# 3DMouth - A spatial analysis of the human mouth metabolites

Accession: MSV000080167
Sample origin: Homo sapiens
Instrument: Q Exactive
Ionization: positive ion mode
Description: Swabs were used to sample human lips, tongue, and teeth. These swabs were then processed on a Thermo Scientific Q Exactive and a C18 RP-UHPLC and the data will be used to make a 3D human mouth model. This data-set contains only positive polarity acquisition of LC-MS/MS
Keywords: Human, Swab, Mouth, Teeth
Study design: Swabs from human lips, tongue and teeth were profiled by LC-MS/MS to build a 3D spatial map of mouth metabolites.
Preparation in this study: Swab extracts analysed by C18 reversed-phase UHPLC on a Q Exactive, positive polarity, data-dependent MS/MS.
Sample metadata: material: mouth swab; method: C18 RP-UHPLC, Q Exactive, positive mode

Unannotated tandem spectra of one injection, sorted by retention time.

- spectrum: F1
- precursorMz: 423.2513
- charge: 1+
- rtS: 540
Mass,Int.
116.9735,31
116.9861,24
145.0157,25
158.9950,29
173.0107,58
174.9902,81
177.0081,53
181.0522,22
185.0108,24
187.0291,28
189.0056,92
191.0039,25
191.0239,24
199.0264,23
203.0212,37
341.1978,29
359.2089,100
360.2116,26
361.2118,31
377.2193,65
379.2149,22
395.2306,25

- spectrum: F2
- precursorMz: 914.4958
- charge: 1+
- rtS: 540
Mass,Int.
87.0446,3
89.0602,10
91.0579,5
95.0163,6
103.0757,100
104.0791,6
117.0927,3
133.0876,5
147.0473,7
147.1015,20
155.0724,4
167.0554,3
181.0710,3
191.0732,2
195.0533,2
225.0426,4
237.0829,3
270.3199,6
285.0145,3
299.0618,9
300.0669,3
309.2783,4

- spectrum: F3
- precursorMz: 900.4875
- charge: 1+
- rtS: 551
Mass,Int.
87.0445,5
89.0602,11
91.0579,4
95.0163,5
103.0757,100
104.0790,5
115.0756,4
117.0911,4
133.0860,5
147.0471,8
147.1015,24
149.0446,5
159.1016,3
167.0554,16
171.1377,3
191.0734,3
225.0427,6
237.0788,3
255.2316,4
299.0614,17
300.0619,5
900.4815,3

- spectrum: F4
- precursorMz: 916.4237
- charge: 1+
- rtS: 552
Mass,Int.
87.0446,4
89.0602,13
91.0579,39
95.0163,5
103.0757,100
104.0791,5
133.0858,9
147.0470,6
147.1015,26
149.0446,4
167.0554,21
225.0427,7
270.3151,6
341.0167,5
342.9968,9
359.0281,96
360.0286,30
361.0257,10
429.0884,41
430.0890,19
431.0862,6
447.1003,4

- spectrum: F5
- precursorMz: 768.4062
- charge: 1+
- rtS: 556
Mass,Int.
87.0446,3
89.0602,5
91.0578,3
95.0164,3
103.0757,100
104.0790,5
115.0756,3
147.0471,8
147.1015,25
149.0448,4
159.1015,3
167.0554,13
181.0709,3
191.0731,4
207.0866,4
225.0427,5
237.0789,6
251.1128,3
299.0614,14
300.0624,3
311.0973,4
768.4038,3

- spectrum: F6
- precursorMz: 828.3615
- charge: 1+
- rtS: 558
Mass,Int.
87.0446,4
89.0602,14
91.0578,35
95.0164,5
103.0757,100
104.0790,6
133.0860,9
147.0472,7
147.1015,24
149.0446,5
167.0552,16
225.0424,7
299.0606,4
341.0169,4
342.9958,8
359.0280,81
360.0287,24
361.0267,8
429.0884,39
430.0891,20
431.0858,7
447.3484,3

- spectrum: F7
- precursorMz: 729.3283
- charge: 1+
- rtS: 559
Mass,Int.
87.0448,2
89.0602,6
91.0579,3
95.0163,4
103.0757,41
104.0789,3
117.0910,1
133.0858,3
145.0677,2
147.0470,5
147.1015,8
148.1051,1
167.0556,1
191.0739,1
195.0504,1
225.0424,3
285.0083,2
299.0622,2
309.2786,2
447.2552,2
447.3481,1
729.3336,100

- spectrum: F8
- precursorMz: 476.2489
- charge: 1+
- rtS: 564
Mass,Int.
83.0503,3
111.0457,14
155.0703,80
156.0752,4
173.0835,20
200.2373,79
201.2439,25
217.1074,15
272.9504,2
345.1601,3
371.0114,2
389.1883,13
390.1918,3
425.0117,2
433.2069,100
434.2099,22
435.2210,3
447.9938,2

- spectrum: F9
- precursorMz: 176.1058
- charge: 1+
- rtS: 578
Mass,Int.
82.0531,35
83.0609,5
93.0453,10
94.0531,16
95.0609,26
97.0765,4
108.0565,5
108.0685,10
110.0716,6
120.0558,8
122.0715,7
134.0714,57
135.0669,13
135.0792,100
136.0742,8
136.0860,14
137.0821,7
148.0867,4
149.0822,6
153.0896,8
161.0822,9
176.1058,69

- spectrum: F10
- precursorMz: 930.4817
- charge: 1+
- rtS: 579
Mass,Int.
87.0446,4
89.0602,8
91.0579,6
95.0163,5
103.0758,100
104.0803,5
115.0770,3
117.0912,3
133.0860,5
147.0472,10
147.1015,23
159.1017,3
167.0554,7
191.0737,3
195.0532,3
225.0426,4
237.0791,3
239.0948,15
240.0997,3
270.3149,5
299.0615,10
930.4754,3

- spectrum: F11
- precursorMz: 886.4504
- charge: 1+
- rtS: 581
Mass,Int.
87.0446,3
89.0602,7
91.0579,6
95.0164,5
103.0757,100
104.0802,4
115.0756,4
117.0912,2
133.0877,4
147.0472,10
147.1015,22
167.0554,7
191.0735,4
195.0504,3
221.0880,3
225.0464,5
237.0791,4
239.0948,14
240.0953,3
299.0613,9
300.0623,3
886.4480,3

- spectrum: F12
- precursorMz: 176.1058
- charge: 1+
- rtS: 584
Mass,Int.
82.0531,35
83.0609,3
93.0452,7
94.0530,15
95.0608,20
96.0691,3
107.0607,3
108.0685,10
109.0400,2
110.0715,3
120.0558,6
122.0715,4
134.0713,47
135.0791,100
136.0740,4
136.0844,8
137.0820,3
148.0867,2
149.0821,3
153.0896,7
161.0820,9
176.1057,69

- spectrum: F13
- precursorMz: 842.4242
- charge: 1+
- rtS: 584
Mass,Int.
87.0445,4
89.0602,6
91.0578,6
95.0163,4
103.0757,100
104.0791,5
115.0756,4
133.0858,3
147.0471,7
147.1015,25
159.1016,3
167.0554,7
181.0708,3
191.0733,4
195.0502,3
225.0427,4
237.0790,6
239.0947,11
240.0957,3
299.0613,9
300.0619,3
311.0974,3

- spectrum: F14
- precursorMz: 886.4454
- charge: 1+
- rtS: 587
Mass,Int.
87.0445,4
89.0602,11
91.0580,6
95.0163,7
103.0757,100
104.0803,4
133.0860,6
147.0471,9
147.1015,20
165.0598,2
167.0556,7
181.0735,3
191.0764,3
195.0532,3
225.0432,5
237.0826,2
239.0947,12
253.2158,7
285.0141,3
299.0616,10
359.0350,2
447.3552,3

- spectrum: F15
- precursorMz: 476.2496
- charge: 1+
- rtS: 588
Mass,Int.
83.0502,2
85.0772,3
98.9856,8
111.0451,4
116.1444,3
130.1593,3
155.0703,79
156.0757,3
173.0678,3
173.0833,16
200.2372,100
201.2436,24
217.1107,16
240.9092,2
254.8543,2
261.1361,2
345.1610,2
373.0288,2
389.1871,10
433.2075,62
434.2091,17

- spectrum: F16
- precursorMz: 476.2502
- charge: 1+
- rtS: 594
Mass,Int.
85.0770,4
111.0456,7
130.1602,3
155.0703,56
156.0757,7
173.0811,12
200.2372,100
201.2406,21
217.1108,10
261.1354,5
389.1878,9
433.2072,56
434.2097,13

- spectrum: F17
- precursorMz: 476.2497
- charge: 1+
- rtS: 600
Mass,Int.
83.0504,2
111.0459,6
127.0768,3
155.0723,60
156.0756,2
173.0835,15
200.2372,100
201.2405,20
217.1106,11
261.1349,3
389.1882,10
433.2064,52
434.2103,11

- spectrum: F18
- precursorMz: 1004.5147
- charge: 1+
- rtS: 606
Mass,Int.
87.0445,5
89.0602,11
91.0578,6
95.0164,7
103.0757,100
104.0791,5
115.0769,3
117.0926,3
133.0876,6
147.0471,9
147.1035,23
167.0555,4
191.0762,3
195.0501,3
225.0430,8
227.0252,2
237.0827,3
239.0947,10
270.3153,5
299.0613,4
355.0763,2
447.3567,3

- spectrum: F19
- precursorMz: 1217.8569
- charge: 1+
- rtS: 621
Mass,Int.
87.0451,1
89.0612,5
91.0586,2
95.0168,2
103.0757,42
104.0795,2
133.0877,4
147.0485,1
147.1035,10
255.2327,1
261.1972,1
269.2513,2
309.2814,1
334.3408,1
603.0135,1
607.3940,1
840.8358,1
935.6008,1
941.8317,1
946.2278,1
963.2318,1
1217.8457,100

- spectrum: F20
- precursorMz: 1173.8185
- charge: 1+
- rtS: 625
Mass,Int.
87.0451,1
89.0611,5
91.0587,2
95.0171,2
103.0757,43
104.0803,3
133.0870,2
147.0484,2
147.1036,8
225.0459,2
237.0809,1
255.2321,7
269.2522,6
285.0102,1
299.0643,1
309.2830,1
359.0332,1
891.5770,1
908.5436,1
947.6372,1
1173.8203,100

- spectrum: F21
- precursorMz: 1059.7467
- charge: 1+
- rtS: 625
Mass,Int.
87.0453,2
89.0611,7
95.0174,5
103.0758,62
104.0804,4
117.0920,2
133.0878,4
147.0492,4
147.1015,13
195.0528,1
225.0459,2
299.0656,2
1059.7529,100

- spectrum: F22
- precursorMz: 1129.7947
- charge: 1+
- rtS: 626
Mass,Int.
87.0451,1
89.0611,5
91.0581,1
95.0167,1
103.0757,36
104.0799,2
117.0925,1
133.0874,2
147.0482,1
147.1037,5
167.0576,2
225.0448,1
255.2315,5
269.2521,4
299.0645,1
847.5498,2
848.5477,1
903.6213,1
1129.7943,100

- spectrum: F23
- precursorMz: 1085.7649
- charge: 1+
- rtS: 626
Mass,Int.
87.0450,1
89.0602,4
91.0584,1
95.0172,2
103.0757,35
104.0802,2
117.0922,1
133.0878,2
147.0478,3
147.1015,8
167.0567,1
177.1145,1
225.0466,2
447.3538,1
803.5225,1
1085.7681,100

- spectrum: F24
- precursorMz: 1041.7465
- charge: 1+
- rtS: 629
Mass,Int.
89.0611,5
91.0587,2
95.0173,3
103.0757,44
104.0801,2
117.0918,1
133.0875,3
147.0490,3
147.1015,9
225.0436,3
255.2351,2
269.2516,2
299.0669,2
447.3543,2
759.5027,2
1041.7415,100

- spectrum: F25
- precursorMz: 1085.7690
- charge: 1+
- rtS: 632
Mass,Int.
87.0454,3
89.0611,7
95.0176,4
103.0757,62
104.0800,3
117.0923,3
133.0876,4
147.0489,3
147.1014,12
167.0572,1
191.0755,1
225.0462,3
255.2318,13
269.2471,11
285.0131,1
299.0658,3
309.2818,1
803.5231,2
1085.7678,100

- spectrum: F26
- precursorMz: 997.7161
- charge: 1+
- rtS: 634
Mass,Int.
87.0456,3
89.0612,8
91.0587,5
95.0174,4
103.0757,73
104.0804,3
133.0861,6
147.0493,4
147.1035,14
225.0432,5
255.2316,11
269.2477,10
299.0671,3
447.3535,2
997.7156,100

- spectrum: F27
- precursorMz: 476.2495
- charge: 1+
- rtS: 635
Mass,Int.
83.0502,4
85.0774,2
89.0610,3
90.9777,2
103.0765,3
111.0458,9
116.1449,3
129.0557,3
130.1602,3
155.0703,76
156.0759,4
173.0813,18
200.2372,100
201.2406,24
217.1079,16
261.1356,3
389.1886,11
433.2072,60
434.2097,14
435.2173,3

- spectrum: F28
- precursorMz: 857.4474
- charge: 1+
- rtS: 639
Mass,Int.
87.0450,3
89.0602,10
91.0587,5
95.0164,7
103.0757,100
104.0801,4
117.0918,2
133.0876,6
147.0491,8
147.1035,22
225.0465,6
299.0672,5
309.2840,6

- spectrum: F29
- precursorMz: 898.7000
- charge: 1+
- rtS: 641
Mass,Int.
81.0711,3
83.0869,3
85.1018,4
87.0447,5
89.0603,9
91.0580,3
95.0163,3
95.0870,4
103.0757,59
104.0802,3
121.0651,3
133.0859,5
147.0471,4
147.1015,12
225.0464,4
247.2064,4
291.2321,5
299.0621,4
309.2293,3
309.2785,100
310.2818,23
898.7030,5

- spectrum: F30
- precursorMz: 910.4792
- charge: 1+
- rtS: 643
Mass,Int.
87.0455,4
89.0612,11
91.0588,6
95.0165,7
103.0757,100
104.0791,6
117.0927,4
133.0878,8
145.0695,2
147.0473,8
147.1015,19
167.0578,3
195.0519,3
225.0463,6
255.2355,4
269.2512,4
299.0664,5

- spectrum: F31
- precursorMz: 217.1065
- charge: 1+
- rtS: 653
Mass,Int.
81.0712,3
83.0498,17
87.0454,4
89.0248,3
89.0611,10
101.0602,14
110.0730,3
111.0443,54
112.0489,4
113.0611,3
117.9597,6
126.1294,5
127.0753,5
129.0547,24
155.0702,100
156.0737,9
172.1330,13
173.0809,75
174.0846,6
175.0994,4
199.0966,8
217.1100,70

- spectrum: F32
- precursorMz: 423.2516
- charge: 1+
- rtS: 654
Mass,Int.
116.9721,34
116.9861,23
131.0002,21
145.0158,26
158.9949,25
173.0105,52
174.9902,85
177.0081,50
181.0547,24
185.0108,27
187.0289,26
189.0055,100
191.0023,28
191.0238,24
195.0680,22
203.0210,24
341.1994,25
359.2086,83
360.2120,25
361.2122,31
377.2186,71
395.2290,24

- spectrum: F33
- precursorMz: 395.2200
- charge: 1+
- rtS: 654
Mass,Int.
116.9720,43
116.9861,24
158.9973,27
173.0107,49
174.9903,75
177.0057,57
185.0107,19
187.0269,21
189.0055,100
191.0030,26
191.0238,25
203.0210,25
209.0867,21
313.1670,22
331.1775,93
332.1803,23
333.1726,33
334.8180,35
349.1876,83
350.1894,27
351.1838,26
367.2003,39

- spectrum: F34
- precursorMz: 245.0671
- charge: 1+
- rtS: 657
Mass,Int.
83.0497,16
111.0443,17
114.0916,100
116.9722,23
117.9598,23
118.9676,44
124.0871,38
155.0702,23
157.0859,24
158.1175,21
159.0484,19
178.9848,16
181.0431,29
190.0486,17
208.8829,15
212.8793,25
226.8934,25
230.8899,41
234.8999,23
235.8954,76
240.8742,41
245.0669,48

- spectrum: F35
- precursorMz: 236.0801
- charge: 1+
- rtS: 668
Mass,Int.
84.9603,9
111.0444,9
113.9653,8
129.0562,6
155.0702,57
155.9767,6
159.0694,6
163.0278,29
169.9328,25
173.0812,12
181.0409,8
181.0643,6
183.9149,22
193.0973,11
201.9227,24
203.9415,22
213.9225,100
214.0857,17
214.9236,9
219.9331,10
231.9336,17
236.0803,74

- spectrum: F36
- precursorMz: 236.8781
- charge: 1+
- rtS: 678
Mass,Int.
113.9654,12
131.9760,6
141.9603,3
155.0723,8
155.9748,9
169.9328,25
183.9149,18
185.9306,7
186.9375,3
193.1003,4
197.8911,6
201.9259,23
203.9416,24
208.8862,5
213.8933,5
213.9226,100
214.9271,8
219.9332,13
226.8940,9
231.9331,17
233.8975,4
234.8916,9

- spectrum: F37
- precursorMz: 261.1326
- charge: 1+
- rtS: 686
Mass,Int.
83.0497,13
84.9610,8
111.0456,15
113.9653,8
114.0918,17
127.0767,4
129.0563,12
149.0253,9
155.0703,100
156.0757,11
173.0834,29
206.8913,8
208.8861,12
224.9022,12
226.8942,18
237.9081,35
251.8894,7
255.8868,4
255.9229,11
256.8504,15
256.8912,16
261.1364,35

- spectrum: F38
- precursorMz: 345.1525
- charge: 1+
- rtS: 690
Mass,Int.
111.0453,3
155.0723,10
173.0834,13
226.8953,3
322.8684,12
345.1519,100

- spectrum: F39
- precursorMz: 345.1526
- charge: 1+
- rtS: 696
Mass,Int.
84.9609,4
135.1573,2
155.0720,12
163.1727,2
173.0831,4
308.8560,3
309.0175,2
322.8687,11
345.1519,100

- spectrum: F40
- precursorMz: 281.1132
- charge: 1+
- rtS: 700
Mass,Int.
87.0450,3
89.0602,30
107.0718,29
147.0574,12
175.0503,18
193.1002,27
197.8938,5
208.8867,14
213.8910,12
215.9040,4
219.0764,100
220.0797,17
226.8939,16
231.8994,30
236.8823,16
237.0871,40
238.0952,3
241.8868,9
249.9131,4
253.8804,31
257.8800,3
259.8949,19

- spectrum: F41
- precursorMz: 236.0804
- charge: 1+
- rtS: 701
Mass,Int.
111.0456,2
155.0702,13
163.0279,5
169.9328,21
173.0833,2
181.0647,2
183.9121,19
185.9281,6
186.9378,2
193.1000,2
195.9157,2
201.9225,25
203.9383,21
213.8940,3
213.9225,100
214.0860,4
214.9268,7
219.9331,9
231.9330,16
236.0803,14

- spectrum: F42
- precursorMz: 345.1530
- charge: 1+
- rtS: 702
Mass,Int.
113.1285,2
155.0716,8
173.0824,4
217.1101,3
250.7768,3
294.8727,4
322.8692,12
323.8672,3
345.1519,100

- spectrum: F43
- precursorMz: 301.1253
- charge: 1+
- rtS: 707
Mass,Int.
133.1032,3
195.8978,7
202.8022,3
206.8890,7
213.9085,6
224.8988,34
251.8851,38
254.8526,15
254.8910,4
256.8529,6
268.8544,7
269.8532,4
272.8652,5
277.8401,3
277.8693,6
278.8746,6
279.8722,3
301.1259,100

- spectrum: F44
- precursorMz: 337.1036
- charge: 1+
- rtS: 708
Mass,Int.
87.0456,5
101.0900,7
121.1588,6
138.8963,6
166.0220,6
251.8490,20
269.8610,10
294.1221,6
297.0562,6
301.8485,8
303.8645,13
313.8511,6
314.8206,8
314.8564,7
315.8895,23
332.8297,7
334.3012,6
337.1039,100

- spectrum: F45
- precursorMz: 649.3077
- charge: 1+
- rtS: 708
Mass,Int.
83.8671,4
86.0291,5
106.8686,5
111.0452,8
125.0219,5
127.0761,5
155.0702,100
156.0748,9
173.0834,27
217.1103,25
325.2325,6
334.7470,7
578.5211,6
636.7498,6
649.3109,17

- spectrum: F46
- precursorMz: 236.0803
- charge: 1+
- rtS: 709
Mass,Int.
111.0456,3
155.0701,15
159.0696,2
163.0300,7
169.9328,24
173.0833,5
181.0407,2
183.9121,20
185.9276,5
193.1003,3
201.9227,23
202.9251,2
203.9382,21
213.8939,3
213.9224,100
214.0855,6
214.9261,9
219.9332,12
231.9330,18
236.0802,20

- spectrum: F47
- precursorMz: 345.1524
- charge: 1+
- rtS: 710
Mass,Int.
155.0719,12
173.0829,8
217.1096,3
294.8703,3
309.8607,3
322.8677,13
345.1520,100

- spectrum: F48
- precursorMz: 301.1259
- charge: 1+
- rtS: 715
Mass,Int.
155.0712,4
195.8973,5
206.8905,12
213.9075,4
224.9024,23
238.2298,3
251.8894,18
254.8516,7
256.8527,5
257.2297,3
268.8544,12
269.8541,7
274.9075,3
277.8692,7
278.8734,5
301.1251,100

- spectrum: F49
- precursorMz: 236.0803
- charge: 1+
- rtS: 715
Mass,Int.
111.0442,3
155.0702,16
163.0277,7
169.9327,22
173.0833,4
181.0412,2
181.0653,2
183.9149,19
185.9282,5
186.9383,3
193.0974,4
201.9225,25
203.9383,22
213.9225,100
214.0856,5
214.9266,8
217.1110,2
219.9331,11
231.9329,15
236.0803,20

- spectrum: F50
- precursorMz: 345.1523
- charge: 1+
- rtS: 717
Mass,Int.
77.8943,2
78.0425,1
111.0449,2
155.0609,2
155.0720,10
173.0832,8
289.2876,2
294.8769,3
297.7526,2
322.8677,12
345.1519,100
